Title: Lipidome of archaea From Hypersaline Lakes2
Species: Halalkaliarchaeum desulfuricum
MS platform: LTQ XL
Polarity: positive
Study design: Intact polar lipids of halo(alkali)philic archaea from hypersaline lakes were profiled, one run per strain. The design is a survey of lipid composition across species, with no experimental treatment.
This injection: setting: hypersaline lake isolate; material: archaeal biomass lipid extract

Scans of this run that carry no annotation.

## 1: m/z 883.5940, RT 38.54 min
* 249.0336 -> 100
* 529.3620 -> 65
* 585.5458 -> 55
* 603.3813 -> 19
* 586.5601 -> 17
* 231.0706 -> 16
* 357.1832 -> 8
* 319.3601 -> 7
* 530.4478 -> 6
* 250.1728 -> 4

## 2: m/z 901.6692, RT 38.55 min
* 883.6498 -> 100
* 869.6787 -> 46
* 249.0718 -> 16

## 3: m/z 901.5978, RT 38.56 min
* 883.5806 -> 100
* 869.8127 -> 42
* 249.1408 -> 18
* 869.1704 -> 5

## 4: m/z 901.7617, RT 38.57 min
* 883.7033 -> 100
* 884.7534 -> 46
* 869.6926 -> 44
* 249.0090 -> 21
* 870.7808 -> 19

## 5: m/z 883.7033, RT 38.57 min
* 249.0081 -> 100
* 529.3082 -> 78
* 585.5381 -> 75
* 603.4427 -> 23
* 231.0692 -> 19
* 586.5477 -> 14
* 357.4005 -> 11
* 530.3240 -> 10
* 449.4234 -> 10
* 604.3962 -> 9
* 571.2906 -> 8
* 435.4448 -> 8
* 217.0201 -> 8
* 355.7399 -> 4

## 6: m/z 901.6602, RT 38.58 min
* 883.6551 -> 100
* 869.7280 -> 44
* 249.0444 -> 13
* 733.7140 -> 4

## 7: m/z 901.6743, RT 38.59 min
* 883.5686 -> 100
* 869.6987 -> 43
* 884.6768 -> 23
* 249.1269 -> 18
* 870.6850 -> 11

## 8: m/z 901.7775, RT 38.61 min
* 883.6683 -> 100
* 884.7368 -> 44
* 869.6977 -> 43
* 249.0259 -> 22
* 870.7161 -> 19

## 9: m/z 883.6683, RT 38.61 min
* 249.1488 -> 100
* 529.3444 -> 94
* 585.5358 -> 64
* 231.0067 -> 22
* 603.4819 -> 19
* 449.4690 -> 14
* 530.3106 -> 10
* 319.3712 -> 10
* 586.5397 -> 8
* 217.0732 -> 7
* 435.3780 -> 6
* 357.3976 -> 5
* 604.5766 -> 4
* 653.5139 -> 4
* 571.5513 -> 4

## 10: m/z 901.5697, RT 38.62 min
* 883.6003 -> 100
* 869.6550 -> 50
* 249.0644 -> 16

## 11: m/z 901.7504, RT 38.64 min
* 883.7090 -> 100
* 869.7595 -> 46
* 884.6783 -> 20
* 249.1130 -> 19
* 870.7828 -> 11

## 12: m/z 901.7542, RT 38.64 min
* 883.5783 -> 100
* 869.6725 -> 46
* 884.6706 -> 41
* 249.0788 -> 20
* 870.7230 -> 19

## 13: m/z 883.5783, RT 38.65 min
* 249.0057 -> 100
* 529.3730 -> 87
* 585.4112 -> 73
* 603.2944 -> 27
* 231.0185 -> 23
* 530.5042 -> 11
* 586.5157 -> 11
* 216.9939 -> 7
* 604.3467 -> 6
* 357.1938 -> 6
* 571.3568 -> 6
* 449.4267 -> 5
* 339.3351 -> 4
* 435.4531 -> 4

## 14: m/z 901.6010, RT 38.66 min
* 883.6694 -> 100
* 869.7060 -> 43
* 249.0298 -> 15
* 733.6750 -> 5

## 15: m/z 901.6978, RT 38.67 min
* 883.6680 -> 100
* 869.6262 -> 45
* 249.0150 -> 17
* 733.8068 -> 4

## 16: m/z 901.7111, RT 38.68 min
* 883.6065 -> 100
* 869.6844 -> 48
* 884.6469 -> 39
* 249.1021 -> 23
* 870.6528 -> 16

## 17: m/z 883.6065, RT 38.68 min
* 249.0203 -> 100
* 529.3062 -> 76
* 585.3805 -> 48
* 337.4197 -> 36
* 603.4216 -> 19
* 449.4344 -> 13
* 231.1350 -> 12
* 571.4563 -> 10
* 586.4366 -> 10
* 530.3992 -> 8
* 604.4565 -> 5
* 357.2975 -> 4

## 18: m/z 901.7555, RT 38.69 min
* 883.5683 -> 100
* 869.6436 -> 47
* 249.0130 -> 18

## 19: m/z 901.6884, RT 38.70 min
* 883.6745 -> 100
* 869.7485 -> 42
* 249.0020 -> 15
* 881.7710 -> 5

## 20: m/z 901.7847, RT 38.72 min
* 883.7271 -> 100
* 869.7025 -> 41
* 884.6821 -> 39
* 248.9884 -> 19
* 870.7593 -> 19

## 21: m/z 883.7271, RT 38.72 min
* 249.0428 -> 100
* 529.4387 -> 85
* 585.4744 -> 71
* 603.3546 -> 24
* 530.4547 -> 17
* 586.4496 -> 15
* 231.0939 -> 15
* 449.4713 -> 9
* 217.1132 -> 8
* 435.3433 -> 8
* 604.3508 -> 5
* 491.5855 -> 5
* 249.9799 -> 4

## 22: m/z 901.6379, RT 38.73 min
* 883.6133 -> 100
* 869.6973 -> 40
* 249.1533 -> 14

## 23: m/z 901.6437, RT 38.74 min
* 883.7098 -> 100
* 869.7153 -> 38
* 249.1388 -> 20
* 881.6817 -> 4

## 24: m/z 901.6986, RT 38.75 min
* 883.5950 -> 100
* 869.6225 -> 46
* 884.6450 -> 42
* 249.0738 -> 23
* 870.7563 -> 18

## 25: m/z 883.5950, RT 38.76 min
* 249.0379 -> 100
* 529.3628 -> 88
* 585.4559 -> 65
* 337.4133 -> 37
* 603.3806 -> 26
* 231.0515 -> 21
* 586.4717 -> 13
* 530.4890 -> 11
* 217.0562 -> 8
* 339.3616 -> 7
* 435.4645 -> 5
* 571.3617 -> 5
* 604.3702 -> 4

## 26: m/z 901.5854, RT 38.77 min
* 883.5952 -> 100
* 869.6377 -> 41
* 249.0217 -> 18

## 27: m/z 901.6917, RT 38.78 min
* 883.6599 -> 100
* 869.6500 -> 34
* 249.0362 -> 16
* 883.0201 -> 7
* 881.5853 -> 4

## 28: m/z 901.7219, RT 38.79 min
* 883.7328 -> 100
* 869.7452 -> 49
* 884.6755 -> 36
* 249.1565 -> 21
* 870.7303 -> 16

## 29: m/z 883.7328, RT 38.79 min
* 249.0869 -> 100
* 529.3820 -> 64
* 585.4322 -> 47
* 603.4195 -> 20
* 530.4329 -> 17
* 231.0661 -> 12
* 586.5169 -> 9
* 435.4039 -> 7
* 449.5052 -> 7
* 319.3601 -> 6
* 357.3840 -> 6
* 604.4625 -> 6
* 571.4378 -> 5
* 217.1104 -> 5

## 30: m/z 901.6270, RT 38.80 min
* 883.6467 -> 100
* 869.7534 -> 43
* 249.0410 -> 16

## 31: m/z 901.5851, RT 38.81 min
* 883.6208 -> 100
* 869.6374 -> 54
* 249.1449 -> 18
* 881.7434 -> 9
* 733.6255 -> 5

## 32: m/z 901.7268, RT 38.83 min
* 883.5955 -> 100
* 869.7420 -> 45
* 884.6441 -> 39
* 249.1498 -> 22
* 870.6885 -> 18

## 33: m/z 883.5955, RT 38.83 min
* 249.0651 -> 100
* 529.3463 -> 75
* 585.4248 -> 57
* 337.3842 -> 28
* 603.5003 -> 22
* 231.1065 -> 17
* 586.5096 -> 13
* 449.4805 -> 12
* 530.2944 -> 10
* 217.1021 -> 10
* 357.3960 -> 8
* 435.5085 -> 6
* 571.4879 -> 5
* 604.4598 -> 4

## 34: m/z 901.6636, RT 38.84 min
* 883.6544 -> 100
* 869.6624 -> 47
* 249.0309 -> 14

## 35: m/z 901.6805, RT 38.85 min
* 883.6884 -> 100
* 869.8305 -> 35
* 249.1719 -> 21
* 881.7242 -> 10
* 869.2041 -> 10

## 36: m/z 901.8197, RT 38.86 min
* 883.6157 -> 100
* 884.6492 -> 47
* 869.6856 -> 45
* 249.0450 -> 21
* 870.7571 -> 19

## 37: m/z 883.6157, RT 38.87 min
* 248.9690 -> 100
* 529.3328 -> 49
* 585.4108 -> 48
* 603.3954 -> 18
* 231.1004 -> 18
* 530.4941 -> 10
* 586.5707 -> 5
* 653.6408 -> 5
* 571.3652 -> 5
* 216.9673 -> 5
* 250.0635 -> 4

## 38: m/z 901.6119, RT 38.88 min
* 883.5921 -> 100
* 869.6293 -> 46
* 249.1406 -> 19
* 881.6989 -> 12

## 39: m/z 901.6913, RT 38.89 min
* 883.6359 -> 100
* 869.6407 -> 40
* 884.6602 -> 19
* 249.0754 -> 19
* 870.7518 -> 10

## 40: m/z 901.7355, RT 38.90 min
* 883.6670 -> 100
* 869.6575 -> 51
* 884.7639 -> 46
* 248.9804 -> 23
* 870.6931 -> 18

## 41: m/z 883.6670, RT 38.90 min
* 249.0269 -> 100
* 529.3930 -> 66
* 585.3708 -> 61
* 603.4566 -> 32
* 586.4297 -> 14
* 231.1121 -> 14
* 435.3083 -> 10
* 217.0887 -> 9
* 449.3116 -> 9
* 530.4490 -> 6
* 357.2974 -> 5
* 211.1853 -> 4
* 604.4526 -> 4

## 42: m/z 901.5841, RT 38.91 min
* 883.6619 -> 100
* 869.5354 -> 47
* 249.0793 -> 21
* 882.8647 -> 10
* 881.6284 -> 8
* 733.5942 -> 5

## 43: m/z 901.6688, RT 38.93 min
* 883.6437 -> 100
* 869.6562 -> 47
* 884.7500 -> 25
* 249.0748 -> 23
* 870.7076 -> 12

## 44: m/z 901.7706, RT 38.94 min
* 883.6337 -> 100
* 869.7011 -> 44
* 884.5899 -> 37
* 249.0452 -> 21
* 870.7659 -> 17

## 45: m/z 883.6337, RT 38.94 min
* 249.1013 -> 100
* 529.3604 -> 82
* 585.4613 -> 66
* 231.1654 -> 24
* 603.3408 -> 19
* 449.5088 -> 11
* 530.3975 -> 10
* 217.0316 -> 8
* 586.5521 -> 6
* 435.2930 -> 4
* 604.2639 -> 4
* 357.1790 -> 4

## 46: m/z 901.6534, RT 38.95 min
* 883.5429 -> 100
* 869.7087 -> 40
* 249.0469 -> 17

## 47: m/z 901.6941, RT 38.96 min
* 883.6889 -> 100
* 869.6797 -> 38
* 249.1361 -> 21
* 881.6614 -> 14
* 882.8768 -> 13
* 867.6097 -> 7
* 868.8072 -> 5

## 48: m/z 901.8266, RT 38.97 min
* 883.6863 -> 100
* 869.6662 -> 45
* 884.8010 -> 35
* 249.0696 -> 21
* 870.6954 -> 17
* 881.6553 -> 4

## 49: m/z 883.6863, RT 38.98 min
* 249.0545 -> 100
* 529.3162 -> 56
* 585.4614 -> 52
* 337.4050 -> 32
* 603.5203 -> 26
* 231.0468 -> 18
* 530.4315 -> 14
* 586.4682 -> 9
* 217.1186 -> 9
* 435.3994 -> 8
* 357.3387 -> 8
* 449.5252 -> 5
* 571.4861 -> 5
* 604.5837 -> 5
* 653.5714 -> 5

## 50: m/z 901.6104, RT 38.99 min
* 883.7866 -> 100
* 869.7466 -> 40
* 248.9971 -> 23
* 881.6998 -> 17
* 882.9483 -> 16
* 867.7356 -> 7
* 870.7502 -> 4

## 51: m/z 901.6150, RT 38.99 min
* 883.6794 -> 100
* 869.7286 -> 43
* 884.7014 -> 20
* 249.1545 -> 18
* 870.7518 -> 11

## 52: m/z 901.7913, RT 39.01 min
* 883.7018 -> 100
* 869.7588 -> 48
* 884.7536 -> 42
* 249.0943 -> 23
* 870.6951 -> 20
* 883.0477 -> 11
* 881.7059 -> 5

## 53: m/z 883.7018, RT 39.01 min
* 249.0800 -> 100
* 529.3444 -> 69
* 585.3814 -> 42
* 603.3956 -> 24
* 231.1073 -> 19
* 586.4534 -> 11
* 530.3586 -> 11
* 357.4201 -> 7
* 435.5345 -> 7
* 449.4430 -> 7
* 604.4298 -> 6
* 571.4024 -> 5
* 339.4055 -> 4

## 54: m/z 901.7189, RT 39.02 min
* 883.6774 -> 100
* 869.7663 -> 32
* 881.6704 -> 30
* 249.0646 -> 24
* 867.6311 -> 19
* 882.8952 -> 19
* 869.0295 -> 15
* 884.7007 -> 9
* 870.7292 -> 7
* 733.8522 -> 6

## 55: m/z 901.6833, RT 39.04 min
* 883.6766 -> 100
* 869.6942 -> 50
* 884.7856 -> 27
* 249.1364 -> 18
* 870.7619 -> 12

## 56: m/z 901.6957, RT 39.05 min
* 883.6426 -> 100
* 869.6020 -> 44
* 884.7517 -> 39
* 249.0342 -> 23
* 870.7730 -> 18
* 881.6346 -> 7
* 733.6074 -> 4

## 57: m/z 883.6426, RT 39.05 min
* 249.0449 -> 100
* 529.3444 -> 71
* 585.4459 -> 51
* 603.4256 -> 31
* 337.3899 -> 29
* 231.0267 -> 14
* 357.3008 -> 11
* 586.4015 -> 10
* 530.2969 -> 9
* 217.1821 -> 7
* 604.5529 -> 6
* 449.4658 -> 6
* 435.4594 -> 5
* 653.4326 -> 5

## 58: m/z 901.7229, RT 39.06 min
* 883.7264 -> 100
* 869.6917 -> 47
* 881.6110 -> 34
* 249.1287 -> 28
* 882.8220 -> 23
* 867.7388 -> 17
* 870.8516 -> 10
* 884.6640 -> 10
* 603.3508 -> 4
* 733.8309 -> 4

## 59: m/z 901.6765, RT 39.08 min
* 883.6235 -> 100
* 869.6040 -> 47
* 884.7573 -> 38
* 249.0458 -> 21
* 870.6438 -> 16
* 881.6294 -> 7

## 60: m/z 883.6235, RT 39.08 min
* 249.0556 -> 100
* 529.3506 -> 82
* 585.5270 -> 78
* 603.5760 -> 33
* 231.1867 -> 15
* 586.5750 -> 14
* 217.1205 -> 10
* 530.4341 -> 10
* 604.4475 -> 9
* 319.3643 -> 8
* 357.4341 -> 7
* 571.5309 -> 6
* 435.5155 -> 5
* 355.4014 -> 5
* 653.8074 -> 4
* 635.4788 -> 4

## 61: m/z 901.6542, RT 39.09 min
* 883.7513 -> 100
* 869.7856 -> 46
* 881.6879 -> 45
* 249.0143 -> 32
* 882.9372 -> 25
* 867.6346 -> 16
* 884.6546 -> 10
* 870.8351 -> 8
* 868.9360 -> 7
* 603.4377 -> 4

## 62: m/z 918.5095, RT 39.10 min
* 643.5784 -> 100
* 899.7192 -> 51
* 641.3731 -> 47
* 887.8159 -> 38
* 901.7109 -> 37
* 751.6583 -> 34
* 671.7363 -> 27
* 271.1567 -> 25
* 807.6992 -> 16
* 363.1484 -> 12
* 897.8422 -> 12
* 888.9387 -> 10
* 884.9355 -> 9
* 289.1285 -> 9
* 883.1294 -> 8
* 650.7924 -> 8
* 673.0920 -> 8
* 309.3160 -> 7

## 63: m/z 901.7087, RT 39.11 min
* 883.6057 -> 100
* 869.5749 -> 48
* 884.7557 -> 26
* 249.0540 -> 20
* 870.6846 -> 13

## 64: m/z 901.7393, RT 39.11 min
* 883.5997 -> 100
* 869.7512 -> 42
* 884.7155 -> 39
* 249.0406 -> 23
* 870.7037 -> 16
* 881.7532 -> 8
* 869.0806 -> 6

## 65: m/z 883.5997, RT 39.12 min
* 249.1395 -> 100
* 529.4120 -> 82
* 585.5028 -> 78
* 603.3743 -> 41
* 231.1406 -> 18
* 586.5064 -> 12
* 435.3875 -> 10
* 530.2872 -> 9
* 319.3116 -> 9
* 357.2752 -> 8
* 449.3626 -> 7
* 571.4764 -> 6
* 604.4002 -> 6
* 250.1692 -> 4
* 217.1241 -> 4

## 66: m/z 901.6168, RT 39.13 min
* 883.6185 -> 100
* 869.6911 -> 39
* 248.9736 -> 21
* 882.8672 -> 9
* 868.9592 -> 7
* 881.6403 -> 6
* 884.7085 -> 5

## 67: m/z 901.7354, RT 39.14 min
* 883.6267 -> 100
* 881.6433 -> 63
* 869.7043 -> 50
* 249.0244 -> 30
* 867.7036 -> 24
* 884.7255 -> 17
* 882.5698 -> 16
* 868.7500 -> 11
* 870.7066 -> 10
* 603.4083 -> 6
* 231.1856 -> 4

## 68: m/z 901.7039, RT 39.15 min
* 883.5706 -> 100
* 869.6734 -> 46
* 884.6144 -> 38
* 249.0239 -> 23
* 870.7441 -> 15
* 881.7505 -> 8
* 867.7543 -> 4

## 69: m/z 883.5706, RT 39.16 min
* 249.0514 -> 100
* 585.4641 -> 73
* 529.3803 -> 70
* 603.4942 -> 34
* 337.3159 -> 24
* 231.0041 -> 18
* 586.5284 -> 10
* 604.4750 -> 9
* 449.4010 -> 8
* 530.4216 -> 7
* 435.4222 -> 7
* 571.4305 -> 6
* 583.6351 -> 6
* 217.0112 -> 5

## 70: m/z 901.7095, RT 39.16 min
* 883.5818 -> 100
* 881.6721 -> 52
* 869.7490 -> 36
* 249.0218 -> 27
* 867.6784 -> 21
* 884.7303 -> 13
* 868.8316 -> 10
* 603.5363 -> 6
* 870.7026 -> 5

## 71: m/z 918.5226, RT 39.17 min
* 643.5029 -> 100
* 887.7322 -> 57
* 271.0913 -> 47
* 641.3710 -> 43
* 901.6962 -> 30
* 807.8781 -> 29
* 671.7503 -> 26
* 751.8263 -> 26
* 899.7068 -> 23
* 363.1348 -> 17
* 672.7764 -> 16
* 752.7525 -> 12
* 649.9265 -> 11
* 644.4935 -> 10
* 902.7188 -> 8
* 808.7070 -> 7
* 900.6599 -> 7
* 642.3796 -> 7

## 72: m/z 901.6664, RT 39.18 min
* 883.6533 -> 100
* 869.6649 -> 45
* 884.6448 -> 37
* 249.0586 -> 25
* 870.7057 -> 18
* 881.6893 -> 13
* 882.9605 -> 12
* 868.9288 -> 5
* 867.7501 -> 5

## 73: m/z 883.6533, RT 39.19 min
* 249.0996 -> 100
* 585.4664 -> 72
* 529.3548 -> 61
* 603.4267 -> 42
* 231.0692 -> 21
* 530.3456 -> 13
* 586.4781 -> 10
* 571.4805 -> 9
* 449.4553 -> 9
* 217.0687 -> 9
* 435.4328 -> 8
* 604.4725 -> 7
* 357.2237 -> 7

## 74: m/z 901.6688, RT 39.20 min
* 881.7130 -> 100
* 883.6910 -> 100
* 882.8207 -> 64
* 869.7595 -> 55
* 249.0148 -> 50
* 867.6914 -> 39
* 884.5667 -> 37
* 870.7703 -> 20
* 868.6995 -> 18
* 603.4588 -> 7
* 585.4161 -> 5
* 231.1101 -> 4
